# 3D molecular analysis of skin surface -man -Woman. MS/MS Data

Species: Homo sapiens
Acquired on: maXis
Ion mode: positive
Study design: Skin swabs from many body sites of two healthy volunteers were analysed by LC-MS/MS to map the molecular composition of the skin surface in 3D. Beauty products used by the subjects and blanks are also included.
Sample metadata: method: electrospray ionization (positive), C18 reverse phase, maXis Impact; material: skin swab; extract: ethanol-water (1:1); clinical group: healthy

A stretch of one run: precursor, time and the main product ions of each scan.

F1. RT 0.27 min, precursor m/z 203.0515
m/z=132.9902; ab=13 / m/z=144.9838; ab=12 / m/z=146.9910; ab=9 / m/z=156.0513; ab=12 / m/z=158.1215; ab=10 / m/z=161.0098; ab=10 / m/z=161.0330; ab=13 / m/z=182.0220; ab=12 / m/z=187.0664; ab=12 / m/z=203.0511; ab=100.

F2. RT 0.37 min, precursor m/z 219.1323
m/z=132.0989; ab=27 / m/z=155.0289; ab=31 / m/z=176.0128; ab=26 / m/z=185.0742; ab=26 / m/z=201.0018; ab=31 / m/z=203.0823; ab=31 / m/z=209.0546; ab=24 / m/z=217.1014; ab=100 / m/z=217.1462; ab=25 / m/z=219.1349; ab=30.

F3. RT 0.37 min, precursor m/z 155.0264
m/z=84.9653; ab=32 / m/z=99.0010; ab=40 / m/z=102.0036; ab=36 / m/z=110.0691; ab=100 / m/z=111.0201; ab=45 / m/z=113.0655; ab=31 / m/z=114.0134; ab=30 / m/z=114.0580; ab=35 / m/z=136.0324; ab=29 / m/z=139.0853; ab=38.

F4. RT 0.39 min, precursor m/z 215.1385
m/z=114.0538; ab=82 / m/z=128.9887; ab=91 / m/z=148.0378; ab=79 / m/z=155.0810; ab=70 / m/z=158.8031; ab=66 / m/z=164.0672; ab=61 / m/z=172.1349; ab=79 / m/z=174.0015; ab=100 / m/z=203.0502; ab=91 / m/z=204.1349; ab=69.

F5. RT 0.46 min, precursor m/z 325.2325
m/z=103.0494; ab=100 / m/z=122.0772; ab=50 / m/z=159.9738; ab=44 / m/z=172.0879; ab=48 / m/z=176.1243; ab=73 / m/z=206.9194; ab=36 / m/z=267.2704; ab=54 / m/z=285.0652; ab=35 / m/z=294.6941; ab=50 / m/z=309.1189; ab=49.

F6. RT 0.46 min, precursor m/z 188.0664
m/z=100.1210; ab=42 / m/z=114.0580; ab=46 / m/z=132.1028; ab=45 / m/z=134.9368; ab=33 / m/z=141.9539; ab=36 / m/z=143.1140; ab=100 / m/z=158.0341; ab=42 / m/z=167.0297; ab=38 / m/z=168.9591; ab=35 / m/z=171.1103; ab=38.

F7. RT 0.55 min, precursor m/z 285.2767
m/z=125.0904; ab=36 / m/z=141.9587; ab=40 / m/z=145.1178; ab=37 / m/z=183.1059; ab=37 / m/z=226.0746; ab=49 / m/z=241.9189; ab=31 / m/z=242.9383; ab=36 / m/z=243.1524; ab=44 / m/z=269.1494; ab=42 / m/z=285.2749; ab=100.

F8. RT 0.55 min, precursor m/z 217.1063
m/z=131.0013; ab=23 / m/z=132.0786; ab=20 / m/z=148.0161; ab=21 / m/z=153.0850; ab=24 / m/z=173.1233; ab=19 / m/z=197.1054; ab=27 / m/z=198.9874; ab=30 / m/z=200.7768; ab=34 / m/z=215.1334; ab=21 / m/z=217.1069; ab=100.

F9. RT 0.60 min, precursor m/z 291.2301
m/z=135.0453; ab=10 / m/z=142.1150; ab=10 / m/z=144.1029; ab=12 / m/z=147.0683; ab=11 / m/z=160.1302; ab=100 / m/z=213.9833; ab=11 / m/z=247.0996; ab=9 / m/z=273.2159; ab=10 / m/z=275.1033; ab=9 / m/z=289.1822; ab=10.

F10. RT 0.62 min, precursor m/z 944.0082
m/z=156.0787; ab=22 / m/z=164.9171; ab=27 / m/z=200.2271; ab=30 / m/z=241.1146; ab=26 / m/z=279.1357; ab=22 / m/z=693.9851; ab=23 / m/z=700.3956; ab=25 / m/z=770.9925; ab=26 / m/z=846.7554; ab=23 / m/z=944.0044; ab=100.

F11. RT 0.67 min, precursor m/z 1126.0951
m/z=81.9564; ab=19 / m/z=139.0337; ab=21 / m/z=188.0703; ab=100 / m/z=205.0954; ab=73 / m/z=243.0654; ab=26 / m/z=280.8275; ab=18 / m/z=355.0718; ab=18 / m/z=481.8401; ab=19 / m/z=501.3145; ab=20 / m/z=746.8666; ab=18.

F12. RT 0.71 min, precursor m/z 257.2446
m/z=160.9014; ab=47 / m/z=167.0014; ab=40 / m/z=174.9873; ab=56 / m/z=177.1711; ab=36 / m/z=187.1184; ab=49 / m/z=207.1370; ab=52 / m/z=212.0781; ab=47 / m/z=215.1971; ab=45 / m/z=255.1125; ab=34 / m/z=257.2456; ab=100.

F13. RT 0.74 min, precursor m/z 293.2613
m/z=105.0306; ab=16 / m/z=140.1034; ab=16 / m/z=142.1128; ab=20 / m/z=143.1228; ab=17 / m/z=160.1312; ab=100 / m/z=161.1346; ab=34 / m/z=228.0374; ab=20 / m/z=258.9283; ab=17 / m/z=273.2108; ab=17 / m/z=276.0226; ab=17.

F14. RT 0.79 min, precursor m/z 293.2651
m/z=120.0735; ab=31 / m/z=137.9095; ab=31 / m/z=142.1162; ab=92 / m/z=160.1304; ab=100 / m/z=180.0754; ab=35 / m/z=201.1631; ab=34 / m/z=223.1057; ab=35 / m/z=255.2809; ab=32 / m/z=273.2212; ab=79 / m/z=291.0024; ab=34.

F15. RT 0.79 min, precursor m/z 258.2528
m/z=154.1628; ab=68 / m/z=182.9334; ab=100 / m/z=197.0856; ab=86 / m/z=220.2022; ab=68 / m/z=235.1265; ab=93 / m/z=238.2156; ab=44 / m/z=240.0743; ab=60 / m/z=242.1540; ab=19 / m/z=242.2778; ab=42.

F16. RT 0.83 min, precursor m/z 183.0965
m/z=102.0940; ab=23 / m/z=125.1003; ab=28 / m/z=141.9569; ab=100 / m/z=144.9883; ab=26 / m/z=147.0998; ab=26 / m/z=162.9983; ab=24 / m/z=165.0929; ab=35 / m/z=167.9775; ab=26 / m/z=181.0722; ab=39 / m/z=183.0972; ab=81.

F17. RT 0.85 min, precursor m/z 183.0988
m/z=80.9542; ab=32 / m/z=96.9348; ab=26 / m/z=112.9576; ab=36 / m/z=123.0069; ab=25 / m/z=140.0398; ab=31 / m/z=140.9740; ab=25 / m/z=141.9586; ab=53 / m/z=165.0885; ab=30 / m/z=166.8369; ab=25 / m/z=183.0987; ab=100.

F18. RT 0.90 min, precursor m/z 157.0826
m/z=110.0076; ab=53 / m/z=111.0768; ab=19 / m/z=116.9863; ab=40 / m/z=117.9807; ab=20 / m/z=126.9514; ab=36 / m/z=132.0785; ab=34 / m/z=141.9540; ab=39 / m/z=157.0816; ab=100.

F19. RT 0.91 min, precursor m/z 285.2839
m/z=134.9784; ab=81 / m/z=155.1380; ab=81 / m/z=177.1024; ab=75 / m/z=197.0496; ab=87 / m/z=209.1584; ab=67 / m/z=225.2603; ab=65 / m/z=226.0735; ab=77 / m/z=248.2494; ab=100 / m/z=266.1348; ab=79 / m/z=269.1691; ab=79.

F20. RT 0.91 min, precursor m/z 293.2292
m/z=132.0261; ab=20 / m/z=142.1224; ab=16 / m/z=160.0570; ab=19 / m/z=160.1336; ab=100 / m/z=161.0884; ab=18 / m/z=161.1419; ab=19 / m/z=235.0658; ab=17 / m/z=257.1734; ab=17 / m/z=273.2129; ab=27 / m/z=275.2166; ab=17.

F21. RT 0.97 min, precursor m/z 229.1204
m/z=128.9511; ab=57 / m/z=137.9704; ab=51 / m/z=144.9595; ab=50 / m/z=146.9574; ab=50 / m/z=173.0630; ab=51 / m/z=183.1077; ab=100 / m/z=186.9558; ab=62 / m/z=190.9681; ab=75 / m/z=194.0384; ab=50 / m/z=227.0843; ab=71.

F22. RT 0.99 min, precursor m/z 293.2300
m/z=128.8531; ab=19 / m/z=157.0848; ab=14 / m/z=160.1307; ab=100 / m/z=161.1362; ab=21 / m/z=183.0277; ab=16 / m/z=237.9822; ab=14 / m/z=249.0839; ab=21 / m/z=273.2325; ab=18 / m/z=274.2137; ab=13 / m/z=277.1842; ab=15.

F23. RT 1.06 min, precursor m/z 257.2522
m/z=96.0784; ab=73 / m/z=111.9615; ab=65 / m/z=115.1125; ab=77 / m/z=121.1029; ab=100 / m/z=139.1416; ab=90 / m/z=161.1365; ab=88 / m/z=185.1554; ab=70 / m/z=195.0988; ab=73 / m/z=239.1472; ab=70 / m/z=240.1423; ab=80.

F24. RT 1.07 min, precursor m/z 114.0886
m/z=97.0837; ab=34 / m/z=100.9890; ab=54 / m/z=102.0055; ab=55 / m/z=110.9697; ab=25 / m/z=114.0864; ab=100.

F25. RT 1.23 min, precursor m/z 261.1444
m/z=96.9386; ab=74 / m/z=117.0744; ab=72 / m/z=119.0161; ab=57 / m/z=132.1021; ab=100 / m/z=179.0488; ab=58 / m/z=219.0197; ab=72 / m/z=221.0211; ab=57 / m/z=225.1078; ab=72 / m/z=241.1765; ab=59 / m/z=244.1136; ab=91.

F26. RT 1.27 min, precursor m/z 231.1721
m/z=116.0668; ab=59 / m/z=118.0823; ab=57 / m/z=144.9572; ab=99 / m/z=157.9891; ab=55 / m/z=167.9931; ab=64 / m/z=179.9768; ab=71 / m/z=183.1154; ab=82 / m/z=211.1257; ab=71 / m/z=229.1186; ab=92 / m/z=229.1839; ab=100.

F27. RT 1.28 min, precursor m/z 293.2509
m/z=100.0035; ab=24 / m/z=143.9860; ab=36 / m/z=160.1297; ab=100 / m/z=161.0606; ab=29 / m/z=161.1388; ab=45 / m/z=164.9147; ab=32 / m/z=182.0384; ab=29 / m/z=189.1274; ab=27 / m/z=204.9347; ab=24 / m/z=231.0979; ab=27.

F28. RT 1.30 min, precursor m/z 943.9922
m/z=303.9727; ab=35 / m/z=407.8845; ab=28 / m/z=408.9508; ab=27 / m/z=558.1620; ab=28 / m/z=607.9763; ab=34 / m/z=694.7722; ab=27 / m/z=701.2338; ab=30 / m/z=744.3562; ab=28 / m/z=765.9785; ab=24 / m/z=943.9906; ab=100.

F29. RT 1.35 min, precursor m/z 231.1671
m/z=93.0672; ab=31 / m/z=128.9571; ab=36 / m/z=130.0805; ab=32 / m/z=133.1007; ab=32 / m/z=176.9594; ab=36 / m/z=183.1127; ab=100 / m/z=185.1609; ab=59 / m/z=186.0719; ab=38 / m/z=196.0647; ab=36 / m/z=229.1160; ab=52.

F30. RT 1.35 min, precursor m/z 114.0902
m/z=96.0785; ab=12 / m/z=96.9524; ab=13 / m/z=97.0602; ab=11 / m/z=98.0765; ab=7 / m/z=106.0201; ab=15 / m/z=114.0886; ab=100.

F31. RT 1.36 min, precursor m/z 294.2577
m/z=109.0952; ab=12 / m/z=137.0929; ab=12 / m/z=143.9956; ab=14 / m/z=160.1312; ab=100 / m/z=166.0821; ab=14 / m/z=177.0865; ab=16 / m/z=183.0943; ab=12 / m/z=250.9973; ab=14 / m/z=279.0562; ab=12 / m/z=292.0288; ab=13.

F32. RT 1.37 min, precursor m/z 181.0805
m/z=123.0709; ab=14 / m/z=136.0742; ab=45 / m/z=141.1820; ab=10 / m/z=141.9563; ab=100 / m/z=142.9396; ab=56 / m/z=146.9358; ab=58 / m/z=151.1509; ab=56 / m/z=181.0784; ab=60.

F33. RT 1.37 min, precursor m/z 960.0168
m/z=498.7514; ab=72 / m/z=507.0878; ab=89 / m/z=563.0104; ab=68 / m/z=609.1151; ab=89 / m/z=654.0535; ab=100 / m/z=660.9984; ab=64 / m/z=731.7919; ab=85 / m/z=743.9653; ab=68 / m/z=819.4215; ab=98 / m/z=957.9999; ab=66.

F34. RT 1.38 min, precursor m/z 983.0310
m/z=183.1005; ab=37 / m/z=512.4390; ab=47 / m/z=517.2252; ab=37 / m/z=679.0234; ab=39 / m/z=841.4427; ab=41 / m/z=845.3958; ab=41 / m/z=864.9078; ab=31 / m/z=890.0784; ab=31 / m/z=922.0317; ab=100 / m/z=930.9870; ab=38.

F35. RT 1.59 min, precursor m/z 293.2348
m/z=123.0532; ab=26 / m/z=160.1295; ab=100 / m/z=171.0426; ab=29 / m/z=175.0952; ab=19 / m/z=182.0786; ab=28 / m/z=235.0961; ab=21 / m/z=243.9193; ab=21 / m/z=250.0868; ab=23 / m/z=255.1379; ab=22 / m/z=273.2293; ab=19.

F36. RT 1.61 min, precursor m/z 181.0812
m/z=121.0591; ab=36 / m/z=123.0753; ab=36 / m/z=124.0332; ab=52 / m/z=137.0603; ab=44 / m/z=138.0148; ab=19 / m/z=141.9569; ab=100 / m/z=147.1071; ab=10 / m/z=162.1154; ab=61 / m/z=179.0675; ab=39 / m/z=181.0791; ab=65.

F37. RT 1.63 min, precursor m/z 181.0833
m/z=97.9622; ab=21 / m/z=110.0994; ab=33 / m/z=136.0487; ab=22 / m/z=138.0569; ab=28 / m/z=139.9621; ab=19 / m/z=141.9570; ab=51 / m/z=162.0622; ab=23 / m/z=171.0635; ab=30 / m/z=179.0676; ab=22 / m/z=181.0826; ab=100.

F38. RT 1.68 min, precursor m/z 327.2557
m/z=189.0152; ab=34 / m/z=236.9000; ab=33 / m/z=238.0408; ab=33 / m/z=255.9748; ab=35 / m/z=265.0775; ab=34 / m/z=267.2690; ab=41 / m/z=283.9577; ab=37 / m/z=285.2775; ab=100 / m/z=286.2830; ab=47 / m/z=325.2328; ab=55.

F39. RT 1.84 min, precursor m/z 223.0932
m/z=118.0369; ab=29 / m/z=141.9571; ab=53 / m/z=159.9699; ab=59 / m/z=162.1079; ab=30 / m/z=165.0450; ab=38 / m/z=180.0516; ab=32 / m/z=187.0776; ab=39 / m/z=195.1184; ab=30 / m/z=221.0804; ab=31 / m/z=223.0937; ab=100.

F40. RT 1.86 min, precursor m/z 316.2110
m/z=127.0343; ab=71 / m/z=196.9517; ab=68 / m/z=199.0940; ab=100 / m/z=231.0283; ab=61 / m/z=244.1246; ab=79 / m/z=261.0268; ab=52 / m/z=270.0578; ab=53 / m/z=275.9764; ab=45 / m/z=281.2478; ab=69 / m/z=308.9650; ab=76.

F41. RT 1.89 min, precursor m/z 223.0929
m/z=142.9633; ab=26 / m/z=163.1025; ab=19 / m/z=174.9884; ab=27 / m/z=182.9631; ab=23 / m/z=199.0630; ab=18 / m/z=204.1263; ab=20 / m/z=223.0917; ab=100.

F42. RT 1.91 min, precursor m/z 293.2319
m/z=120.0779; ab=49 / m/z=123.0425; ab=72 / m/z=124.0442; ab=36 / m/z=139.0367; ab=100 / m/z=147.0394; ab=30 / m/z=160.1302; ab=95 / m/z=161.1368; ab=28 / m/z=166.0843; ab=41 / m/z=208.0670; ab=33 / m/z=273.2171; ab=33.

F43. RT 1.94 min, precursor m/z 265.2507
m/z=86.9747; ab=100 / m/z=120.0787; ab=82 / m/z=151.0725; ab=76 / m/z=172.1113; ab=78 / m/z=188.1242; ab=92 / m/z=204.0922; ab=92 / m/z=221.0802; ab=72 / m/z=227.0137; ab=70 / m/z=247.1404; ab=84 / m/z=263.1303; ab=70.

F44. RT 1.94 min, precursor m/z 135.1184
m/z=93.0460; ab=92 / m/z=98.0765; ab=92 / m/z=112.0078; ab=77 / m/z=113.9602; ab=74 / m/z=115.9660; ab=75 / m/z=117.0142; ab=100 / m/z=117.0421; ab=83 / m/z=122.0376; ab=64 / m/z=133.0340; ab=83 / m/z=133.0733; ab=87.

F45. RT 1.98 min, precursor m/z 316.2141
m/z=99.0446; ab=26 / m/z=177.0996; ab=23 / m/z=227.1727; ab=23 / m/z=227.9533; ab=25 / m/z=244.0002; ab=22 / m/z=255.0522; ab=21 / m/z=259.0467; ab=22 / m/z=269.0547; ab=26 / m/z=300.1613; ab=24 / m/z=316.2122; ab=100.

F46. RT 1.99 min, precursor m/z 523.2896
m/z=181.0623; ab=36 / m/z=283.1165; ab=31 / m/z=309.1223; ab=30 / m/z=321.1364; ab=31 / m/z=328.0091; ab=37 / m/z=344.0036; ab=30 / m/z=345.1192; ab=38 / m/z=370.0956; ab=37 / m/z=404.0638; ab=47 / m/z=523.2832; ab=100.

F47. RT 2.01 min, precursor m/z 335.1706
m/z=137.0556; ab=19 / m/z=140.8819; ab=18 / m/z=167.0720; ab=44 / m/z=208.0632; ab=19 / m/z=245.0646; ab=27 / m/z=285.7142; ab=24 / m/z=292.0832; ab=20 / m/z=299.0866; ab=23 / m/z=331.8698; ab=19 / m/z=335.1668; ab=100.

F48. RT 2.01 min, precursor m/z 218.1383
m/z=144.0811; ab=85 / m/z=183.0990; ab=72 / m/z=184.1047; ab=100 / m/z=184.9416; ab=32 / m/z=186.9307; ab=74 / m/z=187.9278; ab=36 / m/z=199.0969; ab=55 / m/z=201.1118; ab=89.

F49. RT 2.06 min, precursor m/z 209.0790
m/z=115.8931; ab=73 / m/z=137.0136; ab=27 / m/z=147.0466; ab=62 / m/z=163.0974; ab=100 / m/z=175.0267; ab=77 / m/z=207.1397; ab=21.

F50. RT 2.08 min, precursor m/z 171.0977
m/z=93.0326; ab=43 / m/z=125.0548; ab=35 / m/z=127.0366; ab=36 / m/z=141.0551; ab=47 / m/z=144.0816; ab=46 / m/z=151.9668; ab=38 / m/z=154.9571; ab=36 / m/z=168.9617; ab=47 / m/z=169.0471; ab=54 / m/z=171.0992; ab=100.

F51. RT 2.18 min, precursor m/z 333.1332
m/z=137.0541; ab=35 / m/z=165.0834; ab=36 / m/z=167.0653; ab=100 / m/z=173.1364; ab=44 / m/z=181.0624; ab=67 / m/z=229.0845; ab=35 / m/z=269.0744; ab=39 / m/z=283.1034; ab=37 / m/z=302.1229; ab=40 / m/z=304.1255; ab=64.

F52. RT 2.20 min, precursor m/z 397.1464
m/z=95.9614; ab=51 / m/z=123.0444; ab=54 / m/z=159.1167; ab=54 / m/z=167.0699; ab=100 / m/z=183.1086; ab=63 / m/z=234.0995; ab=54 / m/z=251.0509; ab=61 / m/z=263.1757; ab=51 / m/z=329.0985; ab=59 / m/z=397.1494; ab=53.

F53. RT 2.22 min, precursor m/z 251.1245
m/z=122.0552; ab=47 / m/z=141.8827; ab=40 / m/z=146.9454; ab=39 / m/z=154.0591; ab=50 / m/z=168.9875; ab=45 / m/z=185.0309; ab=48 / m/z=227.1008; ab=54 / m/z=232.0760; ab=43 / m/z=249.1625; ab=48 / m/z=251.1215; ab=100.

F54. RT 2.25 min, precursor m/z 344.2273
m/z=110.0326; ab=23 / m/z=125.0582; ab=32 / m/z=133.0937; ab=16 / m/z=153.0511; ab=48 / m/z=154.0571; ab=50 / m/z=169.1117; ab=18 / m/z=177.1181; ab=29 / m/z=185.0791; ab=100 / m/z=258.0771; ab=15 / m/z=327.2020; ab=37.

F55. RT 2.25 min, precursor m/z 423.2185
m/z=137.0550; ab=18 / m/z=201.9797; ab=18 / m/z=223.0523; ab=19 / m/z=232.0820; ab=22 / m/z=253.0791; ab=17 / m/z=271.0593; ab=17 / m/z=379.2012; ab=19 / m/z=403.6878; ab=17 / m/z=421.1617; ab=19 / m/z=423.2201; ab=100.

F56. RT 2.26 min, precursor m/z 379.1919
m/z=139.0501; ab=27 / m/z=201.1180; ab=26 / m/z=256.1785; ab=29 / m/z=281.0909; ab=26 / m/z=306.1868; ab=24 / m/z=319.2029; ab=35 / m/z=319.2384; ab=28 / m/z=359.2162; ab=27 / m/z=377.1541; ab=26 / m/z=379.1903; ab=100.

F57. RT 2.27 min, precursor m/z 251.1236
m/z=100.8851; ab=15 / m/z=115.9532; ab=11 / m/z=131.0833; ab=18 / m/z=155.1132; ab=14 / m/z=184.1035; ab=17 / m/z=195.0127; ab=14 / m/z=207.0597; ab=10 / m/z=217.1056; ab=16 / m/z=235.1175; ab=13 / m/z=251.1227; ab=100.

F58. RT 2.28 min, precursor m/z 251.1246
m/z=108.9186; ab=10 / m/z=146.9985; ab=10 / m/z=175.0505; ab=12 / m/z=193.1275; ab=12 / m/z=197.1221; ab=11 / m/z=207.8852; ab=10 / m/z=210.0831; ab=12 / m/z=232.0639; ab=10 / m/z=236.1378; ab=12 / m/z=251.1245; ab=100.

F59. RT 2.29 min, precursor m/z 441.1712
m/z=103.0575; ab=23 / m/z=124.0841; ab=30 / m/z=171.1077; ab=24 / m/z=236.9673; ab=22 / m/z=266.0015; ab=19 / m/z=272.0956; ab=27 / m/z=314.2094; ab=28 / m/z=329.0624; ab=22 / m/z=343.6678; ab=21 / m/z=441.1736; ab=100.

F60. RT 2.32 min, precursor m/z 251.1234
m/z=103.0696; ab=13 / m/z=117.0594; ab=16 / m/z=148.1056; ab=17 / m/z=166.9757; ab=14 / m/z=177.0229; ab=16 / m/z=195.0989; ab=20 / m/z=208.1493; ab=15 / m/z=215.0590; ab=14 / m/z=238.0775; ab=14 / m/z=251.1243; ab=100.

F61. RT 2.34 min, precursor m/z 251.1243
m/z=113.0571; ab=12 / m/z=173.1338; ab=12 / m/z=191.0643; ab=13 / m/z=201.0560; ab=14 / m/z=219.9397; ab=13 / m/z=226.7561; ab=15 / m/z=235.2030; ab=12 / m/z=238.0776; ab=14 / m/z=249.2191; ab=15 / m/z=251.1251; ab=100.

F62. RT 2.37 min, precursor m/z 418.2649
m/z=121.9717; ab=22 / m/z=148.0572; ab=25 / m/z=192.0808; ab=22 / m/z=221.0804; ab=20 / m/z=257.1353; ab=22 / m/z=315.1980; ab=21 / m/z=346.1589; ab=22 / m/z=401.2417; ab=100 / m/z=402.2494; ab=25 / m/z=415.2488; ab=22.

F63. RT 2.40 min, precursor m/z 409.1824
m/z=139.0901; ab=14 / m/z=341.1088; ab=12 / m/z=362.1151; ab=12 / m/z=368.0849; ab=13 / m/z=391.1522; ab=12 / m/z=391.2210; ab=11 / m/z=396.9948; ab=16 / m/z=402.3857; ab=13 / m/z=407.2376; ab=13 / m/z=409.1839; ab=100.

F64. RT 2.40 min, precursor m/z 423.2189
m/z=122.0817; ab=14 / m/z=162.0648; ab=14 / m/z=195.1156; ab=18 / m/z=234.9102; ab=14 / m/z=271.1152; ab=14 / m/z=313.0959; ab=19 / m/z=329.6693; ab=18 / m/z=405.2529; ab=15 / m/z=416.0482; ab=15 / m/z=423.2210; ab=100.

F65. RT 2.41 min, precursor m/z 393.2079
m/z=136.0742; ab=15 / m/z=149.0153; ab=17 / m/z=195.0489; ab=14 / m/z=233.1171; ab=14 / m/z=241.0963; ab=14 / m/z=309.9663; ab=15 / m/z=327.9588; ab=13 / m/z=329.0228; ab=16 / m/z=385.7202; ab=13 / m/z=393.2089; ab=100.

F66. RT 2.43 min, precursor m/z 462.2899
m/z=145.0851; ab=47 / m/z=207.0685; ab=40 / m/z=233.1415; ab=41 / m/z=279.1258; ab=64 / m/z=298.2064; ab=41 / m/z=445.2620; ab=100 / m/z=446.2682; ab=54 / m/z=460.1633; ab=43 / m/z=460.3237; ab=40 / m/z=462.2958; ab=45.

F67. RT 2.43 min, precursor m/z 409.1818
m/z=134.9484; ab=20 / m/z=152.1092; ab=22 / m/z=155.0687; ab=23 / m/z=157.0226; ab=26 / m/z=183.0656; ab=22 / m/z=221.0657; ab=22 / m/z=251.0952; ab=24 / m/z=278.1510; ab=22 / m/z=299.0902; ab=21 / m/z=409.1843; ab=100.

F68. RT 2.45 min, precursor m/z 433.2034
m/z=191.0755; ab=9 / m/z=209.0816; ab=10 / m/z=247.1406; ab=10 / m/z=318.1408; ab=10 / m/z=337.0522; ab=11 / m/z=371.2451; ab=9 / m/z=375.0663; ab=9 / m/z=413.2520; ab=9 / m/z=430.3844; ab=9 / m/z=433.2059; ab=100.

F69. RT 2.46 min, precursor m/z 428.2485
m/z=133.0800; ab=18 / m/z=180.0916; ab=16 / m/z=196.9154; ab=20 / m/z=198.0452; ab=17 / m/z=253.0128; ab=15 / m/z=323.1705; ab=16 / m/z=354.0564; ab=18 / m/z=411.2234; ab=100 / m/z=412.2296; ab=29 / m/z=413.2146; ab=18.

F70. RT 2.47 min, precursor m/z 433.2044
m/z=157.9065; ab=15 / m/z=170.0628; ab=14 / m/z=180.1102; ab=14 / m/z=220.0517; ab=16 / m/z=294.1443; ab=16 / m/z=303.0843; ab=15 / m/z=306.0823; ab=15 / m/z=342.1384; ab=16 / m/z=426.1876; ab=14 / m/z=433.2061; ab=100.

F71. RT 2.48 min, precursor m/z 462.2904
m/z=107.0841; ab=38 / m/z=149.0394; ab=36 / m/z=267.1256; ab=39 / m/z=280.1274; ab=36 / m/z=295.1691; ab=33 / m/z=303.0816; ab=34 / m/z=407.2220; ab=38 / m/z=443.1391; ab=38 / m/z=445.2628; ab=100 / m/z=446.2673; ab=47.

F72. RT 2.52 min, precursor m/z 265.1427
m/z=138.0568; ab=39 / m/z=169.0185; ab=34 / m/z=170.0627; ab=32 / m/z=173.0184; ab=32 / m/z=175.9969; ab=41 / m/z=214.9772; ab=36 / m/z=227.0796; ab=34 / m/z=252.0859; ab=74 / m/z=263.1238; ab=33 / m/z=265.1466; ab=100.

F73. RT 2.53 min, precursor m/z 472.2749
m/z=139.0782; ab=32 / m/z=145.0960; ab=31 / m/z=207.7617; ab=34 / m/z=220.1816; ab=34 / m/z=365.1847; ab=37 / m/z=455.2464; ab=100 / m/z=456.2521; ab=80 / m/z=457.2677; ab=35 / m/z=468.1652; ab=38 / m/z=472.2727; ab=48.

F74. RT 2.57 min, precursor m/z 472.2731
m/z=133.0983; ab=13 / m/z=171.1024; ab=11 / m/z=231.0161; ab=12 / m/z=261.1320; ab=11 / m/z=393.1025; ab=14 / m/z=455.2499; ab=100 / m/z=456.2487; ab=53 / m/z=468.4366; ab=13 / m/z=469.2700; ab=13 / m/z=472.2718; ab=16.

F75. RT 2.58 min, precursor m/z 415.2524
m/z=133.0860; ab=100 / m/z=177.1022; ab=59 / m/z=191.0946; ab=59 / m/z=250.0711; ab=62 / m/z=349.0601; ab=69 / m/z=371.2143; ab=64 / m/z=403.8797; ab=84 / m/z=404.4638; ab=78 / m/z=411.2517; ab=62 / m/z=415.2515; ab=68.

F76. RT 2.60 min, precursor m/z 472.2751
m/z=143.1180; ab=12 / m/z=180.9605; ab=12 / m/z=199.1192; ab=13 / m/z=349.1791; ab=12 / m/z=413.2500; ab=14 / m/z=455.2482; ab=100 / m/z=455.3158; ab=12 / m/z=456.2616; ab=26 / m/z=461.2629; ab=14 / m/z=472.2773; ab=14.

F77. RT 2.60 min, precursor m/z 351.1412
m/z=185.0363; ab=26 / m/z=201.0841; ab=22 / m/z=250.0774; ab=25 / m/z=267.1647; ab=25 / m/z=299.1519; ab=26 / m/z=334.1465; ab=24 / m/z=349.1412; ab=22 / m/z=349.1903; ab=24 / m/z=349.2498; ab=27 / m/z=351.1395; ab=100.

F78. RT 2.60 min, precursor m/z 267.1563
m/z=140.9857; ab=10 / m/z=179.0701; ab=11 / m/z=180.9819; ab=10 / m/z=202.1239; ab=13 / m/z=208.0803; ab=11 / m/z=209.1150; ab=18 / m/z=239.1041; ab=12 / m/z=263.0206; ab=10 / m/z=265.1347; ab=12 / m/z=267.1548; ab=100.

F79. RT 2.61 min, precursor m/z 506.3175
m/z=116.0675; ab=36 / m/z=177.1129; ab=54 / m/z=179.1181; ab=40 / m/z=342.1495; ab=62 / m/z=403.1442; ab=40 / m/z=474.9326; ab=47 / m/z=489.2892; ab=100 / m/z=490.2859; ab=51 / m/z=503.7992; ab=40 / m/z=506.3120; ab=47.

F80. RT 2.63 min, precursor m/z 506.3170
m/z=274.3420; ab=30 / m/z=300.6821; ab=32 / m/z=472.8013; ab=36 / m/z=472.9268; ab=29 / m/z=486.0471; ab=31 / m/z=489.2883; ab=100 / m/z=490.2946; ab=33 / m/z=503.7903; ab=33 / m/z=504.0405; ab=34 / m/z=506.3160; ab=46.

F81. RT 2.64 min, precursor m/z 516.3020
m/z=197.1389; ab=11 / m/z=283.1534; ab=10 / m/z=305.1585; ab=23 / m/z=451.2571; ab=13 / m/z=480.2515; ab=11 / m/z=497.2149; ab=11 / m/z=499.2725; ab=100 / m/z=500.2850; ab=24 / m/z=513.2482; ab=11 / m/z=516.3066; ab=14.

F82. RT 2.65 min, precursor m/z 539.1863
m/z=193.0889; ab=19 / m/z=273.1833; ab=17 / m/z=335.2316; ab=19 / m/z=413.2237; ab=19 / m/z=467.1801; ab=19 / m/z=480.4842; ab=18 / m/z=490.4841; ab=18 / m/z=512.5110; ab=23 / m/z=537.2391; ab=33 / m/z=539.1843; ab=100.

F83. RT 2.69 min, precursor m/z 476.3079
m/z=80.0631; ab=10 / m/z=133.0851; ab=11 / m/z=147.0588; ab=10 / m/z=148.1686; ab=10 / m/z=191.1112; ab=10 / m/z=339.2257; ab=10 / m/z=441.2701; ab=11 / m/z=459.2792; ab=100 / m/z=460.2823; ab=16 / m/z=476.3051; ab=26.

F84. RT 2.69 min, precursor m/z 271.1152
m/z=107.0820; ab=23 / m/z=139.8891; ab=24 / m/z=151.0750; ab=23 / m/z=152.0648; ab=25 / m/z=226.1511; ab=23 / m/z=235.2579; ab=31 / m/z=237.1327; ab=23 / m/z=269.1128; ab=63 / m/z=269.1365; ab=46 / m/z=271.1122; ab=100.

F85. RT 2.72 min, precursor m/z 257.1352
m/z=81.9402; ab=16 / m/z=96.0473; ab=17 / m/z=97.0387; ab=17 / m/z=112.0816; ab=17 / m/z=156.1286; ab=14 / m/z=197.0765; ab=17 / m/z=205.0316; ab=14 / m/z=211.0853; ab=15 / m/z=255.1150; ab=26 / m/z=257.1335; ab=100.

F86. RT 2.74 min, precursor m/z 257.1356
m/z=157.1274; ab=33 / m/z=181.0518; ab=28 / m/z=187.0641; ab=33 / m/z=199.1088; ab=27 / m/z=205.0716; ab=40 / m/z=221.0302; ab=34 / m/z=221.1072; ab=46 / m/z=221.1545; ab=28 / m/z=255.1236; ab=47 / m/z=257.1340; ab=100.

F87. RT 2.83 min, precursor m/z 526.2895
m/z=154.0673; ab=18 / m/z=181.0493; ab=21 / m/z=220.0991; ab=22 / m/z=267.1597; ab=18 / m/z=313.0836; ab=18 / m/z=386.0601; ab=18 / m/z=460.1440; ab=19 / m/z=523.1892; ab=28 / m/z=523.6536; ab=22 / m/z=526.2906; ab=100.

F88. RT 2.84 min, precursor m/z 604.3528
m/z=221.1385; ab=32 / m/z=306.1730; ab=16 / m/z=426.0358; ab=14 / m/z=455.7577; ab=17 / m/z=587.3262; ab=90 / m/z=588.3280; ab=39 / m/z=589.3336; ab=27 / m/z=600.3604; ab=17 / m/z=601.2083; ab=16 / m/z=604.3540; ab=100.

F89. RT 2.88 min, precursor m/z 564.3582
m/z=133.0846; ab=46 / m/z=177.1077; ab=36 / m/z=283.1736; ab=37 / m/z=321.1281; ab=31 / m/z=330.7036; ab=30 / m/z=397.2676; ab=30 / m/z=504.3119; ab=32 / m/z=547.3306; ab=100 / m/z=548.3410; ab=80 / m/z=564.3574; ab=100.

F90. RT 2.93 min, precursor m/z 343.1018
m/z=137.0558; ab=20 / m/z=140.0438; ab=32 / m/z=181.0492; ab=100 / m/z=214.1905; ab=22 / m/z=233.0049; ab=20 / m/z=283.1422; ab=26 / m/z=319.0824; ab=20 / m/z=325.0939; ab=20 / m/z=341.1918; ab=27 / m/z=343.1050; ab=35.

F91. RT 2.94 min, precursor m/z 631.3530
m/z=133.0810; ab=22 / m/z=177.1125; ab=25 / m/z=221.1339; ab=23 / m/z=261.1330; ab=27 / m/z=305.1659; ab=31 / m/z=309.1938; ab=33 / m/z=349.1784; ab=24 / m/z=437.2425; ab=24 / m/z=587.3263; ab=19 / m/z=631.3500; ab=100.

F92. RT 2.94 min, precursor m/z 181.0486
m/z=97.9308; ab=33 / m/z=107.0801; ab=25 / m/z=108.0254; ab=33 / m/z=118.0413; ab=29 / m/z=128.0661; ab=24 / m/z=141.0947; ab=35 / m/z=164.1108; ab=28 / m/z=178.1422; ab=24 / m/z=179.1103; ab=24 / m/z=181.0469; ab=100.

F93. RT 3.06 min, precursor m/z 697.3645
m/z=134.1012; ab=16 / m/z=151.0457; ab=18 / m/z=177.1103; ab=14 / m/z=298.9868; ab=14 / m/z=337.0229; ab=16 / m/z=607.2992; ab=14 / m/z=625.3757; ab=15 / m/z=693.3357; ab=22 / m/z=694.3945; ab=15 / m/z=697.3646; ab=100.

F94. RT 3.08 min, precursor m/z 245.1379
m/z=97.9858; ab=44 / m/z=136.0765; ab=44 / m/z=149.0127; ab=49 / m/z=155.0983; ab=45 / m/z=171.0996; ab=100 / m/z=179.1287; ab=61 / m/z=183.9145; ab=41 / m/z=202.0589; ab=55 / m/z=207.0396; ab=48 / m/z=227.1207; ab=45.

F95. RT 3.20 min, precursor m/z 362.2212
m/z=192.0754; ab=90 / m/z=196.9100; ab=79 / m/z=232.0695; ab=85 / m/z=239.1629; ab=100 / m/z=259.0854; ab=77 / m/z=266.1933; ab=98 / m/z=328.0959; ab=81 / m/z=330.0783; ab=82 / m/z=336.0229; ab=87 / m/z=351.7015; ab=77.

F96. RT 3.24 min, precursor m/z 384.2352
m/z=198.1153; ab=25 / m/z=221.1368; ab=45 / m/z=243.1501; ab=38 / m/z=287.1799; ab=26 / m/z=309.1925; ab=25 / m/z=323.1367; ab=27 / m/z=371.2069; ab=26 / m/z=381.1920; ab=36 / m/z=381.2243; ab=25 / m/z=384.2341; ab=100.

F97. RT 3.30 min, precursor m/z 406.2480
m/z=89.0602; ab=45 / m/z=126.9468; ab=38 / m/z=167.0709; ab=38 / m/z=177.1114; ab=100 / m/z=197.0494; ab=36 / m/z=199.1245; ab=90 / m/z=209.0805; ab=37 / m/z=221.1332; ab=37 / m/z=271.0986; ab=37 / m/z=406.2515; ab=58.

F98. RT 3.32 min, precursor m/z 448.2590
m/z=298.1788; ab=49 / m/z=329.1933; ab=46 / m/z=351.2164; ab=43 / m/z=395.2278; ab=45 / m/z=423.9067; ab=51 / m/z=427.2320; ab=46 / m/z=437.2382; ab=62 / m/z=439.2483; ab=54 / m/z=446.2617; ab=56 / m/z=448.2555; ab=100.

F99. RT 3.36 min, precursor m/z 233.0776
m/z=118.9401; ab=16 / m/z=119.8927; ab=10 / m/z=125.9644; ab=11 / m/z=128.9209; ab=10 / m/z=175.1374; ab=16 / m/z=181.8665; ab=10 / m/z=199.1345; ab=10 / m/z=200.1624; ab=10 / m/z=213.1285; ab=10 / m/z=233.0764; ab=100.

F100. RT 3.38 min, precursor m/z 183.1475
m/z=98.9556; ab=8 / m/z=141.9551; ab=8 / m/z=142.0394; ab=9 / m/z=150.0739; ab=9 / m/z=151.0482; ab=10 / m/z=154.0024; ab=10 / m/z=156.1366; ab=100 / m/z=157.1371; ab=12 / m/z=181.1160; ab=9 / m/z=183.1481; ab=81.
